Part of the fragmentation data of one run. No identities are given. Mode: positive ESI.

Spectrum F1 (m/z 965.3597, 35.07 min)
strong (>30%): 947.2834 933.2441 948.1747
medium (5-30%): 248.9884 934.1882 603.0805 946.6033 621.0495 945.1818
weak (<5%): 585.1485 230.8936 797.2250 931.2082 589.0854

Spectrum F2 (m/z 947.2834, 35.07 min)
strong (>30%): 585.1205 401.3000 248.8210 602.9782
medium (5-30%): 529.1072 699.4114 230.8979 586.1172 604.0778 700.4490 343.1880 345.2802 435.1851 402.2573 571.1448 593.0165 727.1898 337.1718

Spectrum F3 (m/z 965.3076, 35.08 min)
strong (>30%): 947.1190 933.2085
medium (5-30%): 248.9856 945.1902 931.2416 602.9977 948.1652 621.0518
weak (<5%): 932.4775 797.2446 585.1259 230.8903 934.2615

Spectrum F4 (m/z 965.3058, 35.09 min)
strong (>30%): 947.1736 933.1958 948.2454
medium (5-30%): 248.9298 934.2803 603.0884 945.3023 621.1249
weak (<5%): 932.5045 231.0183 931.3275 585.0981 589.0716 401.2327 797.2852

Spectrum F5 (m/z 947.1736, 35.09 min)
strong (>30%): 585.0576 401.2166 602.9834 248.8897
medium (5-30%): 529.0905 586.0721 604.1522 402.2615 699.3684 230.9499 343.2446 571.0374 345.2148 435.2705 337.1539 667.2659 648.9544 449.1943

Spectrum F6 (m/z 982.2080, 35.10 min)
strong (>30%): 965.2346
medium (5-30%): 643.1111 951.3157 815.2661 270.9655
weak (<5%): 871.2509 735.3857 707.3174 872.2436 966.2558 952.3467 736.4266 812.5209

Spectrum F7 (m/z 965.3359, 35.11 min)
strong (>30%): 947.2314 933.2680
medium (5-30%): 948.2541 248.9695 934.2897 603.0706 945.2402 621.0671
weak (<5%): 946.1545 585.1033 932.2222 931.2270 230.9431 401.1833 797.3912

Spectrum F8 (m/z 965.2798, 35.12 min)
strong (>30%): 947.1255 933.3293
medium (5-30%): 248.9030 945.1859 603.1613 931.2929 621.0541 932.5061 948.3331
weak (<5%): 230.9226 401.2382 588.9980

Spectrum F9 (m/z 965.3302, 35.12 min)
strong (>30%): 947.2360 933.1747 948.2175
medium (5-30%): 248.8648 934.2838 946.5880 603.0372 945.2474 621.0652 931.2631
weak (<5%): 585.1748 230.9303 589.0139 604.0968 401.2667 797.3418

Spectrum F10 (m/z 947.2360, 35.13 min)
strong (>30%): 585.0710 248.9212 603.0287 401.1670
medium (5-30%): 529.0373 230.8903 586.1906 604.1384 345.2435 402.2723 435.1357 343.1685 337.2095 699.4688 593.1569 449.0706 216.8790 649.1800

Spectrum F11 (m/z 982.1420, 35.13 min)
strong (>30%): 965.1873 643.2260
medium (5-30%): 951.2977 735.4025 815.4485 952.3151 871.2763 270.9288 966.1080 816.3356 872.2292 736.4459 797.4742 947.6243 521.1741
weak (<5%): 453.1315 621.0532

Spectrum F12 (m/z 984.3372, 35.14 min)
strong (>30%): 965.2932 966.1851
medium (5-30%): 953.3081 817.2659
weak (<5%): 643.1439 270.8871 967.3510 737.4085 873.4197

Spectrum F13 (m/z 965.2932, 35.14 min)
strong (>30%): 947.2668 933.2493 948.3436
medium (5-30%): 248.9519 934.3076 603.0645
weak (<5%): 585.2028 231.0220 621.0612 401.1965 589.0943

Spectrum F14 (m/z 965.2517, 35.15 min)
strong (>30%): 947.1785 933.3049
medium (5-30%): 248.9193 948.1587 934.2147 603.0334 945.1895 621.0224 931.3011 932.3743
weak (<5%): 585.2131 230.8116 589.0086 797.3707

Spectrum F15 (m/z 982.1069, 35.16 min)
strong (>30%): 965.4163 643.0450 964.7734 815.4280
medium (5-30%): 951.3010 270.8486 816.4523 735.4697 872.4547 952.3323 736.4904 453.0318 871.2854 797.3113 966.4924
weak (<5%): 288.8593 707.1859 454.2072

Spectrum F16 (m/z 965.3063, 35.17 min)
strong (>30%): 947.3259 933.2767 948.2234
medium (5-30%): 248.9292 946.7015 934.3430 945.2038 603.1428 931.1978 932.4464 621.0740 585.1180
weak (<5%): 230.9419 589.0686 797.1489 571.1502 604.1032

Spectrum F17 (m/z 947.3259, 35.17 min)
strong (>30%): 585.0794 602.9981 401.2742 248.8638
medium (5-30%): 699.4541 345.2835 529.1298 230.8431 586.1459 435.2568 604.0374 649.1059 337.2290 402.2596 449.2438 343.3250 399.1474 700.5447

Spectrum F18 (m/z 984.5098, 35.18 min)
strong (>30%): 965.2361 966.1919
medium (5-30%): 817.3337 643.0391 953.2900 270.8067 737.4918 967.3434 873.2828
weak (<5%): 707.2380 799.4160 519.1514 457.1552 951.3469

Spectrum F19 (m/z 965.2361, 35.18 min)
strong (>30%): 947.1833 948.1965 933.1824 934.3199
medium (5-30%): 248.8708 603.0557 621.1491
weak (<5%): 588.9135 585.1255 230.9428 604.1027 797.3766

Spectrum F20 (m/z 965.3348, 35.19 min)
strong (>30%): 947.1900 933.2764
medium (5-30%): 248.8573 945.1642 946.3218 948.1724 931.1822 603.1137 620.9536 932.2520
weak (<5%): 934.1780 589.0948 401.3020 585.0656 797.2438 230.9334

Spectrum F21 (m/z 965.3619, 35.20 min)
strong (>30%): 947.2617 933.1492 948.2186
medium (5-30%): 248.8951 946.6447 934.3374 945.2298 603.0623 621.1227 931.2364
weak (<5%): 585.1314 230.9543 589.1504 797.3369 604.2168 401.3398

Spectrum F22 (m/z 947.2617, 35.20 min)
strong (>30%): 585.0976 401.1259 248.9444 603.0158
medium (5-30%): 699.3817 586.0341 529.0429 230.8960 402.2523 345.1724 343.1969 399.2330 435.0900 604.0357 337.1376 449.1031 571.1380 216.9150

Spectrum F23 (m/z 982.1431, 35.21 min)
strong (>30%): 965.2690 643.1899
medium (5-30%): 270.8584 815.2964 735.2618 951.3522 952.4593 736.4277 871.2684 816.4759 966.4441 797.3953 288.9318
weak (<5%): 453.1072 964.1851 521.2273 454.0793 979.3819

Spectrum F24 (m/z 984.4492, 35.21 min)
strong (>30%): 965.2012 966.1760
medium (5-30%): 643.1976 817.4157 953.3527 270.9151 737.5207 967.3495
weak (<5%): 873.3616 644.2530 799.4436

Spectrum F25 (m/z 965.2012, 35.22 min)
strong (>30%): 947.2071 933.2024 948.1406
medium (5-30%): 934.1875 248.9174 603.0254
weak (<5%): 585.0164 621.0522 231.0416 588.9752

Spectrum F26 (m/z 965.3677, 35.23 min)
strong (>30%): 947.1989 933.1909
medium (5-30%): 945.2427 248.9153 946.3250 948.2486 931.2343 603.0149 932.3218 621.0806 934.2530
weak (<5%): 585.0662 230.9060 715.2535 571.1096 797.0649 589.0471

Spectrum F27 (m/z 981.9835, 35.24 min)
strong (>30%): 643.1356 965.3301
medium (5-30%): 951.3626 815.3743 735.3484 270.9436 521.1147 871.4963 952.3600 816.4741 964.6935 736.4799
weak (<5%): 453.2623 797.5704 872.3192 947.3572 798.4191 288.9648

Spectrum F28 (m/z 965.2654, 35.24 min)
strong (>30%): 947.3096 933.3141 948.3198
medium (5-30%): 248.9337 945.1413 934.3093 946.3479 603.1254 931.3564 621.0807 932.4035
weak (<5%): 585.1234 230.8944 589.0992 797.3467 604.1115 930.6846

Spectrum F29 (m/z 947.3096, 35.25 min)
strong (>30%): 585.0971 602.9744 248.9059 401.1973
medium (5-30%): 345.1938 604.0566 435.2488 586.1595 699.3994 230.9069 529.0604 337.2359 399.2210 649.1839 402.2008 449.2384 343.1924 797.3487

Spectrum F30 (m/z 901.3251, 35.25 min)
strong (>30%): 883.2325 869.2822
medium (5-30%): 884.2622 248.9516 870.3340
weak (<5%): 733.2894 230.9169

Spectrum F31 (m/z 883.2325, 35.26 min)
strong (>30%): 248.8318 529.0713 585.1456 337.1110
medium (5-30%): 603.1049 530.0845 230.9321 449.1646 653.1647 586.2646 357.3763 319.2494 435.0264
weak (<5%): 339.2937 216.9456 338.1891 356.6599 604.0251

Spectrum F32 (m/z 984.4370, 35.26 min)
strong (>30%): 965.2986 966.2050 643.1546
medium (5-30%): 817.4265 953.2831 270.9382 737.4359 967.3034 707.1286 644.2468
weak (<5%): 873.3792 815.3471 951.3245 519.1657 818.4940 799.4130 952.1984

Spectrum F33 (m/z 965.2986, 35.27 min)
strong (>30%): 947.2565 948.2545 933.2688
medium (5-30%): 248.8931 934.1567 603.0156
weak (<5%): 620.8845 797.5511 230.9217 270.8991 604.0944 589.3243 401.8746 585.0733

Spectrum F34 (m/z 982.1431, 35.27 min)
strong (>30%): 643.2083 965.1672 951.1771
medium (5-30%): 815.3658 270.9444 735.2904 952.4234 871.3666 736.4704 521.2040 816.3723 966.2280 453.1672 872.4013 798.3852 797.4692
weak (<5%): 289.0057 641.0671

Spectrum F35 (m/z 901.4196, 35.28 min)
strong (>30%): 883.1836 869.1931 884.2186
medium (5-30%): 248.8825 870.2566
weak (<5%): 733.2587 230.8923

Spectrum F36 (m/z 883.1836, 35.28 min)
strong (>30%): 248.8539 529.0364 585.0581 337.2206
medium (5-30%): 603.1091 230.8192 530.1680 586.1496 357.0536 449.1331 435.1324 319.2604 217.0091
weak (<5%): 571.1601 653.2479 338.1674 635.1621 604.0311

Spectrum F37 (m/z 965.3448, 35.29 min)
strong (>30%): 947.1782 933.2103 948.1968 946.5707 248.9297
medium (5-30%): 945.2364 934.2036 603.0515 931.2466 932.5662 621.0557 230.9509 585.0643
weak (<5%): 797.1120 589.0551 401.1683 604.1761 216.9895

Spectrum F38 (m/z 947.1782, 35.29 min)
strong (>30%): 585.0472 603.0746 248.8552 401.2268
medium (5-30%): 586.1824 529.0937 230.9428 402.1909 604.1135 345.2190 435.1051 399.2556 649.0812 699.5407 343.1445 337.2381 449.2796 593.2189

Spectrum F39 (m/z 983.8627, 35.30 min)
strong (>30%): 965.1307
medium (5-30%): 643.1928 966.2173
weak (<5%): 817.4528 953.3481 270.9467 737.4536 967.4984 873.3853

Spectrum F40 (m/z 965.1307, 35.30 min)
strong (>30%): 947.2451 933.2136
medium (5-30%): 248.8375 603.1114 948.2415 621.0346
weak (<5%): 585.1179 797.3061 230.8236

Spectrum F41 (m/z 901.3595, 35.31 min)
strong (>30%): 883.2102 869.1934 884.2252
medium (5-30%): 248.9156 870.3006
weak (<5%): 230.9288 733.2798

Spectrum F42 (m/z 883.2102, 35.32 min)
strong (>30%): 248.8270 529.0688 585.1094 337.1403
medium (5-30%): 602.9260 230.8966 530.0187 586.1287 357.0623 449.1411 653.2526 338.3470 319.2238 435.1560 216.8917
weak (<5%): 571.1980 355.2665 635.5024

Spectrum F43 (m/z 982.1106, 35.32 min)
strong (>30%): 643.1519 965.2825
medium (5-30%): 815.3921 951.3137 735.4118 270.9195 871.3725 964.4297 816.2314 952.2880 966.3726 736.5116
weak (<5%): 453.1719 521.1844 797.3983 872.3477 963.1748 641.0765

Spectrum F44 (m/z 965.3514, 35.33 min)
strong (>30%): 947.2659 948.1506 933.3663 248.8514
medium (5-30%): 945.1481 946.4756 934.2736 932.7259 931.2033 602.9817 621.0345
weak (<5%): 585.0662 230.9619 589.0510 604.1003 797.3812 401.2231

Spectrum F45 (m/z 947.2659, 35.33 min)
strong (>30%): 585.0255 248.9313 603.0264 401.2092
medium (5-30%): 402.2650 586.1044 529.2399 604.1181 230.9530 699.5206 399.2208 345.2952 435.1479 343.2699 669.0714 403.3406 337.1551 649.1791

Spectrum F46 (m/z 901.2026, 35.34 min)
strong (>30%): 883.2349 869.2690
medium (5-30%): 248.9621 884.2596 870.1807

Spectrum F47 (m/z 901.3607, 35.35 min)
strong (>30%): 883.1450 869.2280 884.1648
medium (5-30%): 248.8912 870.2226
weak (<5%): 733.2473 230.9033

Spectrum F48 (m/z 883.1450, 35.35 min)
strong (>30%): 248.8463 529.0735 585.0770 337.1518
medium (5-30%): 603.0762 530.1203 230.8714 586.1630 449.1707 338.3583 653.2110 319.1044 357.1586
weak (<5%): 216.7998 571.2322 435.1464 491.2646 263.1188

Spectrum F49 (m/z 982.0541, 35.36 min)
strong (>30%): 643.1133 965.2946
medium (5-30%): 951.3563 815.3461 964.6826 735.4023 270.9130 963.2278 871.3742 816.3906 521.2002
weak (<5%): 966.3084 952.3174 453.0466 736.4097 872.3337 797.4442 641.1572

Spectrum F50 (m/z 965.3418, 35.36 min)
strong (>30%): 947.2996 933.3085 948.2599 945.2184
medium (5-30%): 248.8983 946.3256 934.2734 931.1789 603.0374 932.4360 621.0450
weak (<5%): 585.1741 230.8885 589.2080 797.2725 401.1824 603.9888

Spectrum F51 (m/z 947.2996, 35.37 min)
strong (>30%): 585.1431 603.1237 248.8746 401.2578
medium (5-30%): 399.2598 529.0515 586.1432 230.9632 604.0497 699.3806 345.3009 435.0516 402.2484 449.2654 649.1026 343.3535 337.1467 571.1531

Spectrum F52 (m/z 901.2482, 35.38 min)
strong (>30%): 883.1624 869.1508
medium (5-30%): 884.2357 248.9581 870.2842
weak (<5%): 733.2451 216.9428

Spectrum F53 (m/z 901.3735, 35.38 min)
strong (>30%): 883.3054 869.2663 884.2139
medium (5-30%): 248.9863 870.3781
weak (<5%): 733.2941 230.9834

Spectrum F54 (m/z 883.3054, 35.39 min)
strong (>30%): 249.0084 529.0462 585.0788 337.2206
medium (5-30%): 603.0670 230.9405 529.9138 586.1011 435.1616 357.2195 319.2545 653.1175 449.1136
weak (<5%): 604.1510 216.9010 571.0170 193.1176 635.0542

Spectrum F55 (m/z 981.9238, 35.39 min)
strong (>30%): 643.2197 963.3063
medium (5-30%): 951.1832 735.2786 815.3325 965.2231 270.8195 871.3740 964.2172 521.2768 962.6619
weak (<5%): 453.1940 816.4845 797.4030 640.9370 952.1829 707.1392 705.1962

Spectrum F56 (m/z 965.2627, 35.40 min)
strong (>30%): 947.2198 933.2640 945.4255 948.2886 248.9041
medium (5-30%): 946.4558 931.2199 932.4792 934.2576 603.1115 944.7167 621.0216
weak (<5%): 230.8999 797.3020 585.1552 589.0893 401.2391 604.0329

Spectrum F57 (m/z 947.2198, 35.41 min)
strong (>30%): 585.1058 603.0452 248.9519 401.2285
medium (5-30%): 529.0963 699.4363 399.1415 345.2632 435.2045 230.8530 586.1231 402.2725 604.0749 343.2993 337.1758 571.2917 449.2759 667.0791

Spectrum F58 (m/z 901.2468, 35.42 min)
strong (>30%): 883.2388 869.3157
medium (5-30%): 884.2019 248.9308 870.2592
weak (<5%): 733.2941 230.9509

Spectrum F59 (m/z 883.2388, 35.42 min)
strong (>30%): 248.9121 529.0430 585.0500 337.1839
medium (5-30%): 602.9615 230.9014 586.1591 449.2282 530.0559 319.2728 653.0699 216.8813 339.1798
weak (<5%): 356.9901 571.0923 338.1932 355.1307 211.0824

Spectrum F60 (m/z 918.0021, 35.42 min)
strong (>30%): 899.1362 897.9180 883.5613
medium (5-30%): 880.4522 249.0754 355.3326 916.4871 561.2670 870.3229 566.5757 660.3873 591.4066 359.2662 900.1254 818.2365 549.0321 846.2828 915.1745

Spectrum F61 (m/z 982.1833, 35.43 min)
strong (>30%): 643.0937 963.1996
medium (5-30%): 964.2192 951.2342 965.3274 815.3173 270.8483 735.3569 641.0750 871.4619 521.2012 736.3879
weak (<5%): 453.1089 816.3922 620.9991 362.9015 952.3763 797.4938

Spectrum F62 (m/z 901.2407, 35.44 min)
strong (>30%): 883.2403 869.2451
medium (5-30%): 248.8674 884.2332 870.2147
weak (<5%): 733.3220 230.9618

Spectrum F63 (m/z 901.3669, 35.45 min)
strong (>30%): 883.2373 869.2680
medium (5-30%): 884.2817 248.9366 870.2448
weak (<5%): 733.2798 230.9000

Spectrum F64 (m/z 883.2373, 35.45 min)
strong (>30%): 248.9015 529.0515 584.9847 337.1393
medium (5-30%): 603.0975 230.9410 586.1639 530.1070 357.1079 216.8121 319.2520 449.1181 435.1028 338.2256 653.1201 571.1334
weak (<5%): 604.2472 635.0701

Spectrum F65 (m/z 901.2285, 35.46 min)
strong (>30%): 883.2307 869.3188
medium (5-30%): 248.9406
weak (<5%): 733.2858 230.8988

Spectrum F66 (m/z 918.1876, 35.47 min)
strong (>30%): 900.7178 882.1279 881.2444 874.2774 898.2818 604.3556
medium (5-30%): 744.3613 859.1284 255.1499 852.9834 633.5709 899.5764 629.0522 617.2045 517.2481 590.2188 865.1885 619.3547

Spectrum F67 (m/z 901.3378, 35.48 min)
strong (>30%): 883.1785 869.2260 884.1716
medium (5-30%): 248.8079 870.2740
weak (<5%): 230.8871 733.2796

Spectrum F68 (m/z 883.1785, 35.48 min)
strong (>30%): 248.8159 529.0247 585.0715 337.1288
medium (5-30%): 603.0643 230.8311 586.1340 449.2006 530.1860 319.2759 357.2509 653.2831 435.1619
weak (<5%): 216.7568 338.3436 354.8597 193.1264 491.2021

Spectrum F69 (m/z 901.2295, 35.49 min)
strong (>30%): 883.1833 869.2455
medium (5-30%): 248.9762
weak (<5%): 733.2676

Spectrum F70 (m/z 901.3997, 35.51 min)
strong (>30%): 883.2701 869.2700 884.1638
medium (5-30%): 248.8784 870.2676
weak (<5%): 733.2822 230.8677

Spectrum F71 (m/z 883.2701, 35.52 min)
strong (>30%): 248.8932 529.0123 585.0107 337.2083
medium (5-30%): 603.0616 530.0035 449.0438 230.8959 357.2252 216.9221 586.2881 435.1198 319.2755
weak (<5%): 571.0130 653.1390 338.1381 604.0672 339.2065

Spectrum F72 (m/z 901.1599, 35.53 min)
strong (>30%): 883.1595 869.1655
medium (5-30%): 248.9030
weak (<5%): 733.2761

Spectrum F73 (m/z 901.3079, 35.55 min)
strong (>30%): 883.1069 869.1570 884.2380
medium (5-30%): 248.9014 870.2164
weak (<5%): 733.2137 230.8838

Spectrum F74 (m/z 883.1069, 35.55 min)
strong (>30%): 248.8532 529.0296 585.1476 337.1532
medium (5-30%): 603.1099 230.9360 449.1260 530.1093 586.2086 653.1362 319.1471 571.2601 356.7805 216.8875
weak (<5%): 435.1233 604.0316 354.8443 338.2589

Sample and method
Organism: Natronocalculus amylovorans
Mass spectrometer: LTQ XL
Study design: Intact polar lipids of halo(alkali)philic archaea from hypersaline lakes were profiled, one run per strain. The design is a survey of lipid composition across species, with no experimental treatment.
Sample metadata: material: archaeal biomass lipid extract; setting: hypersaline lake isolate
Dataset: Lipidome of archaea From Hypersaline Lakes2
Repository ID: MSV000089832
